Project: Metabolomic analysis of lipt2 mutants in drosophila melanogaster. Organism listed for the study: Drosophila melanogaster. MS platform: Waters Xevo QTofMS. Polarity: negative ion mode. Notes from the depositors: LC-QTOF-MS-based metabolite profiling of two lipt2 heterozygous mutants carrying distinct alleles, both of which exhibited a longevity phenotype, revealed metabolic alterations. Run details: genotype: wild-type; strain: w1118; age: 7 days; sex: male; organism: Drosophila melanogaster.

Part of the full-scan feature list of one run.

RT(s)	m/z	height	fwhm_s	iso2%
83	119.036	2.9e1	26	-
85	89.025	2.1e2	5	-
87	179.056	1.8e1	7	-
89	156.991	4.4e1	20	-
94	174.099	5.5e2	5	-
94	118.919	4.3e1	10	-
94	173.098	4.3e1	5	-
94	256.104	1.7e1	8	-
95	164.074	5.9e1	7	-
96	96.970	4.6e1	10	-
96	168.991	2.8e1	4	-
97	96.968	5.2e1	6	-
104	118.916	2.0e1	6	-
106	202.987	2.8e1	20	-
107	128.035	8.2e1	6	-
108	217.006	7.2e1	6	6
118	112.985	1.9e1	22	-
120	156.990	4.5e1	42	-
129	119.037	2.1e1	5	-
133	142.975	2.4e1	15	-
133	112.987	1.9e1	17	-
134	127.001	5.0e1	72	-
136	202.987	3.5e1	4	-
136	119.034	2.3e1	4	-
141	87.009	5.5e1	8	-
141	307.078	1.9e1	4	-
143	354.053	1.9e1	4	-
143	328.059	2.3e1	5	-
145	306.077	2.7e2	8	7
146	354.061	2.2e1	9	-
153	156.992	4.1e1	10	-
154	202.987	2.8e1	17	-
157	119.036	2.6e1	27	-
158	240.973	2.0e1	11	-
160	156.989	3.6e1	8	-
161	202.990	3.0e1	4	-
162	112.986	2.1e1	33	-
165	118.919	2.0e1	11	-
166	147.066	4.7e2	6	-
167	148.073	4.1e1	6	-
